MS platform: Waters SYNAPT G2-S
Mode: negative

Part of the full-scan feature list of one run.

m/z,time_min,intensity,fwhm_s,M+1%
375.131,1.64,6.0e2,6,-
141.055,1.64,4.5e2,4,-
317.087,1.64,4.2e2,10,-
360.070,1.64,2.7e2,10,-
102.055,1.64,2.6e2,5,-
250.075,1.65,2.8e3,5,-
329.051,1.65,2.2e3,5,-
234.991,1.65,1.7e3,4,-
320.092,1.65,1.5e3,5,-
220.992,1.65,1.4e3,11,-
213.088,1.65,9.5e2,5,-
279.017,1.65,8.6e2,9,-
437.075,1.65,7.1e2,6,-
512.064,1.65,5.9e2,6,-
379.034,1.65,5.7e2,7,-
340.106,1.65,5.2e2,9,-
465.118,1.65,4.6e2,7,-
215.056,1.65,4.5e2,5,-
393.096,1.65,3.3e2,10,-
213.040,1.68,2.5e3,5,-
429.152,1.68,2.0e3,4,-
435.078,1.68,1.8e3,6,-
359.098,1.68,1.7e3,5,-
452.083,1.68,1.7e3,7,27
257.077,1.68,1.4e3,7,-
319.062,1.68,1.3e3,4,-
253.046,1.68,1.0e3,6,-
200.056,1.68,7.2e2,5,-
164.057,1.68,6.5e2,6,-
355.070,1.68,6.4e2,5,-
333.080,1.68,4.7e2,11,-
549.111,1.70,2.8e3,4,-
415.088,1.70,2.2e3,8,-
347.145,1.70,2.1e3,8,-
145.014,1.70,2.1e3,6,-
387.130,1.70,8.8e2,5,-
146.082,1.70,8.3e2,6,-
418.129,1.70,7.9e2,10,-
358.124,1.70,6.4e2,7,-
286.092,1.70,5.6e2,8,-
201.040,1.70,4.6e2,8,-
156.067,1.70,4.5e2,8,-
291.107,1.70,4.2e2,6,-
247.082,1.70,4.2e2,10,-
140.034,1.70,3.8e2,10,-
382.115,1.70,3.1e2,16,-
222.041,1.72,3.0e3,6,-
566.257,1.72,2.4e3,3,-
419.119,1.72,2.2e3,7,-
293.087,1.72,2.1e3,6,-
342.083,1.72,1.6e3,4,-
291.017,1.72,1.5e3,7,-
243.992,1.72,1.3e3,7,-
377.108,1.72,1.1e3,13,-
300.157,1.72,1.0e3,9,-
380.101,1.72,7.9e2,6,-
374.086,1.72,7.5e2,11,-
479.085,1.72,6.2e2,8,-
351.131,1.72,6.1e2,7,-
229.072,1.72,3.9e2,5,-
602.126,1.72,3.4e2,4,-
254.067,1.72,3.2e2,13,-
258.044,1.73,3.0e3,3,-
303.120,1.73,2.9e3,6,-
202.072,1.73,2.4e3,8,-
384.093,1.73,2.1e3,6,-
341.090,1.73,2.0e3,8,-
339.075,1.73,1.9e3,4,-
246.098,1.73,1.7e3,8,-
129.055,1.73,1.4e3,6,-
289.056,1.73,1.3e3,9,-
227.067,1.73,1.3e3,7,-
351.128,1.73,1.2e3,14,-
256.083,1.73,1.1e3,6,-
246.007,1.73,8.9e2,6,-
434.069,1.73,8.8e2,10,-
375.093,1.73,8.0e2,14,-
347.092,1.73,7.2e2,5,-
505.119,1.73,6.8e2,4,-
387.093,1.73,4.3e2,6,-
192.981,1.73,3.8e2,16,-
331.102,1.75,2.0e3,4,-
184.061,1.75,1.9e3,7,-
484.110,1.75,1.4e3,4,-
103.003,1.75,1.4e3,3,-
273.109,1.75,1.3e3,4,-
292.049,1.75,1.1e3,4,-
169.050,1.75,9.7e2,5,-
271.990,1.75,9.3e2,10,-
306.065,1.75,9.0e2,11,-
196.025,1.75,8.4e2,7,-
289.140,1.75,6.2e2,7,-
359.155,1.75,5.1e2,10,-
231.993,1.75,5.0e2,5,-
289.087,1.75,4.7e2,9,-
445.099,1.75,4.3e2,11,-
372.092,1.75,3.3e2,11,-
276.055,1.77,2.8e3,5,-
305.044,1.77,2.5e3,9,18
183.066,1.77,2.3e3,5,-
320.081,1.77,2.2e3,5,-
345.083,1.77,2.1e3,7,-
373.114,1.77,1.9e3,4,-
425.076,1.77,1.8e3,3,-
218.013,1.77,1.6e3,5,-
341.146,1.77,1.5e3,4,-
159.066,1.77,1.4e3,3,-
198.077,1.77,1.3e3,6,-
241.046,1.77,1.2e3,3,-
364.106,1.77,9.1e2,8,-
180.067,1.77,8.7e2,3,-
209.056,1.77,7.4e2,8,-
565.176,1.77,7.2e2,6,-
652.126,1.77,7.0e2,5,-
349.115,1.77,7.0e2,5,-
287.035,1.77,5.3e2,13,-
343.104,1.79,2.4e3,5,-
383.104,1.79,1.9e3,4,-
232.027,1.79,1.9e3,5,-
319.061,1.79,1.6e3,5,-
323.135,1.79,1.5e3,5,-
229.976,1.79,1.4e3,3,-
443.120,1.79,1.3e3,10,-
262.039,1.79,1.1e3,6,-
292.103,1.79,1.1e3,4,-
248.971,1.79,8.8e2,4,-
431.119,1.79,7.8e2,10,-
466.098,1.79,6.1e2,6,-
393.047,1.79,5.8e2,4,-
155.035,1.79,4.9e2,11,-
290.034,1.80,3.0e3,4,-
143.034,1.80,2.5e3,7,-
310.096,1.80,2.3e3,6,-
172.061,1.80,2.3e3,6,-
266.070,1.80,2.1e3,4,-
414.108,1.80,2.1e3,4,-
287.077,1.80,2.0e3,5,-
175.061,1.80,2.0e3,5,-
253.119,1.80,1.7e3,6,-
301.140,1.80,1.7e3,10,-
388.125,1.80,1.5e3,6,-
294.022,1.80,1.3e3,6,-
297.058,1.80,1.2e3,12,-
351.038,1.80,1.1e3,3,-
314.135,1.80,9.2e2,9,-
307.048,1.80,8.8e2,11,-
330.084,1.80,8.5e2,8,-
496.070,1.80,6.7e2,4,-
398.108,1.80,5.5e2,11,-
127.040,1.80,5.0e2,11,-
293.034,1.80,4.9e2,5,-
277.038,1.82,2.9e3,6,-
179.035,1.82,2.7e3,8,-
230.013,1.82,2.5e3,3,-
150.055,1.82,2.4e3,6,-
165.055,1.82,1.9e3,4,-
236.059,1.82,1.8e3,5,-
246.044,1.82,1.7e3,5,-
159.031,1.82,1.4e3,13,-
193.051,1.82,1.2e3,6,-
358.114,1.82,1.1e3,8,-
305.086,1.82,9.4e2,7,-
288.018,1.82,9.1e2,16,-
227.056,1.82,8.4e2,8,-
230.102,1.82,8.1e2,8,-
260.023,1.82,7.9e2,9,-
342.131,1.82,7.0e2,7,-
371.062,1.82,6.9e2,10,-
211.028,1.82,6.2e2,4,-
344.099,1.82,5.9e2,10,-
111.045,1.82,5.7e2,9,-
359.097,1.84,3.0e3,6,-
373.077,1.84,2.5e3,8,-
124.040,1.84,2.2e3,8,-
352.105,1.84,2.2e3,4,-
287.100,1.84,2.2e3,5,-
275.113,1.84,2.1e3,7,-
337.109,1.84,2.0e3,9,-
371.099,1.84,1.9e3,5,-
244.083,1.84,1.9e3,8,-
272.023,1.84,1.7e3,7,-
322.096,1.84,1.7e3,4,-
186.077,1.84,1.7e3,6,-
226.072,1.84,1.6e3,7,-
317.079,1.84,1.5e3,10,-
333.028,1.84,1.3e3,8,-
461.132,1.84,1.1e3,8,-
250.010,1.84,8.3e2,10,-
350.090,1.84,7.9e2,8,-
273.097,1.84,5.1e2,7,-
318.029,1.84,5.0e2,11,-
345.119,1.84,4.1e2,12,-
417.103,1.87,2.3e3,7,-
495.151,1.87,1.8e3,5,-
240.051,1.87,1.8e3,5,-
109.029,1.87,1.6e3,7,-
231.087,1.87,1.6e3,6,-
324.113,1.87,1.5e3,9,-
329.135,1.87,1.4e3,4,-
241.036,1.87,1.3e3,5,-
288.108,1.87,1.3e3,10,-
366.083,1.87,1.3e3,7,-
209.048,1.87,1.2e3,8,-
152.035,1.87,1.1e3,5,-
283.129,1.87,1.1e3,5,-
174.023,1.87,7.0e2,7,-
463.108,1.87,6.4e2,7,-
387.093,1.87,6.4e2,9,-
170.082,1.87,5.9e2,5,-
335.044,1.88,2.9e3,7,-
153.055,1.88,2.4e3,7,-
245.012,1.88,2.0e3,4,-
291.018,1.88,2.0e3,8,-
203.056,1.88,1.6e3,6,-
200.092,1.88,1.2e3,11,-
185.045,1.88,1.2e3,6,-
366.122,1.88,1.0e3,7,-
519.101,1.88,7.3e2,6,-
130.087,1.88,6.6e2,5,-
313.138,1.88,4.0e2,6,-
124.007,1.90,2.7e3,4,-
282.989,1.90,2.6e3,6,-
184.061,1.90,2.3e3,3,-
332.045,1.90,1.8e3,3,-
411.127,1.90,1.8e3,5,-
347.133,1.90,1.2e3,7,-
384.130,1.90,1.2e3,7,-
225.076,1.90,9.4e2,7,-
382.162,1.90,7.1e2,7,-
157.014,1.92,2.2e3,6,-
421.044,1.92,2.1e3,4,-
303.017,1.92,1.7e3,4,-
381.013,1.92,1.4e3,13,-
325.096,1.92,1.4e3,5,-
321.064,1.92,1.3e3,4,-
368.098,1.92,1.1e3,11,-
433.135,1.92,1.0e3,5,-
210.076,1.92,1.0e3,5,-
245.114,1.92,9.7e2,9,-
189.077,1.92,9.3e2,9,-
267.097,1.93,2.4e3,6,-
280.086,1.93,2.0e3,4,-
285.146,1.93,1.7e3,4,-
626.139,1.93,1.5e3,7,-
202.108,1.93,1.5e3,6,-
283.986,1.93,1.2e3,7,-
234.974,1.93,1.0e3,5,-
346.163,1.93,5.8e2,6,-
227.140,1.93,5.4e2,6,-
455.069,1.95,3.0e3,6,-
270.008,1.95,2.3e3,6,-
252.978,1.95,1.6e3,5,-
299.026,1.95,1.3e3,8,-
187.061,1.95,1.0e3,6,-
447.025,1.95,9.0e2,9,-
190.051,1.95,7.2e2,5,-
336.112,1.95,5.9e2,24,-
234.041,1.95,5.0e2,6,-
309.010,1.97,2.8e3,5,-
215.002,1.97,2.5e3,5,-
427.019,1.97,1.5e3,4,-
317.034,1.97,1.5e3,11,-
300.018,1.97,1.5e3,5,-
337.149,1.97,1.4e3,5,-
316.150,1.97,1.4e3,7,-
715.230,1.97,1.4e3,4,-
363.130,1.97,1.2e3,5,-
289.002,1.97,1.1e3,6,-
431.156,1.97,9.9e2,10,-
147.030,1.97,9.7e2,12,-
395.029,1.97,6.5e2,9,-
180.066,1.97,6.5e2,7,-
607.132,1.97,4.6e2,8,-
164.034,1.97,4.3e2,6,-
619.137,1.97,3.9e2,8,-
228.087,1.99,3.1e3,3,-
417.102,1.99,2.5e3,6,-
333.120,1.99,2.5e3,4,-
116.035,1.99,1.9e3,5,-
236.056,1.99,1.9e3,6,-
317.124,1.99,1.6e3,5,-
319.100,1.99,1.6e3,6,-
266.082,1.99,1.4e3,6,28
389.146,1.99,1.1e3,3,-
302.070,1.99,8.9e2,7,-
348.112,1.99,8.6e2,9,-
649.146,1.99,7.7e2,7,-
129.055,1.99,7.2e2,5,-
219.123,1.99,7.0e2,12,-
305.159,1.99,5.6e2,4,-
395.098,1.99,5.1e2,8,-
392.137,1.99,4.4e2,5,-
433.044,1.99,3.6e2,5,-
288.091,1.99,2.9e2,14,-
248.059,2.00,2.7e3,3,-
209.030,2.00,2.1e3,7,-
417.177,2.00,2.1e3,10,-
249.098,2.00,2.0e3,11,-
276.091,2.00,1.7e3,6,-
621.111,2.00,1.6e3,13,-
429.104,2.00,1.6e3,7,-
244.975,2.00,1.4e3,8,-
215.092,2.00,1.2e3,5,-
301.128,2.00,9.7e2,7,-
413.147,2.00,8.6e2,5,-
274.986,2.00,5.4e2,7,-
385.078,2.00,4.9e2,15,-
304.086,2.00,3.7e2,9,-
227.997,2.02,2.3e3,5,-
355.105,2.02,1.6e3,5,-
336.119,2.02,7.7e2,4,-
389.181,2.05,2.7e3,9,-
230.012,2.05,1.7e3,6,-
379.162,2.05,5.4e2,20,-
147.045,2.05,5.0e2,21,-
128.035,2.07,2.9e3,3,-
325.093,2.07,2.6e3,3,-
200.986,2.07,1.9e3,5,-
205.071,2.07,1.8e3,4,-
121.029,2.07,1.2e3,5,-
103.003,2.07,1.1e3,7,-
445.078,2.07,1.0e3,7,-
108.021,2.07,6.9e2,9,-
287.022,2.07,6.0e2,6,-
418.180,2.07,4.2e2,20,-
387.129,2.08,2.8e3,5,-
313.057,2.08,2.4e3,7,-
307.086,2.08,2.4e3,3,-
356.097,2.08,2.3e3,3,-
216.087,2.08,2.1e3,6,-
167.071,2.08,2.0e3,4,-
172.098,2.08,1.8e3,7,-
178.984,2.08,1.5e3,5,-
211.060,2.08,1.1e3,5,-
321.118,2.08,7.1e2,8,-
289.165,2.08,7.1e2,16,-
284.027,2.08,6.5e2,5,-
213.076,2.08,5.5e2,11,-
342.168,2.08,4.6e2,6,-
181.050,2.10,3.1e3,4,-
290.070,2.10,1.7e3,4,-
199.007,2.10,1.2e3,3,-
253.071,2.10,1.0e3,7,-
683.182,2.10,5.0e2,5,-
622.110,2.10,3.7e2,10,-
134.037,2.12,3.1e3,3,-
178.027,2.12,2.6e3,5,-
114.092,2.12,1.7e3,3,-
229.017,2.12,1.6e3,4,-
383.098,2.12,1.6e3,5,-
149.060,2.12,1.5e3,5,-
282.969,2.12,1.3e3,6,-
541.009,2.12,1.2e3,4,-
258.134,2.12,1.2e3,8,-
327.072,2.12,9.9e2,5,-
177.019,2.12,9.5e2,4,-
429.139,2.12,9.4e2,6,-
133.029,2.12,9.2e2,3,-
131.035,2.12,3.5e2,15,-
161.024,2.12,3.2e2,11,-
240.087,2.12,2.6e2,11,-
291.017,2.13,3.2e3,5,-
214.108,2.13,2.7e3,5,-
594.150,2.13,1.9e3,3,-
195.066,2.13,1.4e3,5,-
200.092,2.13,1.2e3,6,-
355.104,2.13,1.1e3,4,-
260.024,2.13,5.7e2,6,-
373.115,2.13,3.8e2,7,-
176.002,2.15,2.9e3,4,-
167.035,2.15,2.2e3,10,-
270.992,2.15,1.7e3,5,-
335.134,2.15,1.6e3,5,-
345.118,2.15,1.2e3,3,-
351.163,2.15,1.1e3,3,-
369.083,2.15,1.1e3,5,-
261.125,2.15,1.1e3,8,-
315.018,2.15,9.8e2,4,-
248.987,2.15,9.2e2,9,-
191.034,2.15,7.1e2,5,-
344.146,2.15,6.6e2,6,-
243.124,2.15,6.4e2,7,-
257.103,2.15,6.4e2,5,-
152.010,2.15,6.4e2,6,-
145.050,2.15,5.8e2,4,-
703.205,2.15,5.7e2,6,-
352.107,2.15,3.4e2,5,-
621.152,2.17,2.7e3,3,-
377.145,2.17,1.6e3,4,-
223.063,2.17,1.4e3,6,-
433.207,2.17,1.3e3,3,-
361.024,2.17,8.6e2,21,-
340.093,2.17,7.5e2,5,-
287.150,2.17,6.4e2,16,-
371.096,2.17,4.9e2,6,-
301.020,2.17,3.0e2,22,-
440.993,2.19,2.6e3,5,-
403.197,2.19,2.2e3,6,28
290.107,2.19,1.7e3,7,-
385.114,2.19,1.6e3,6,-
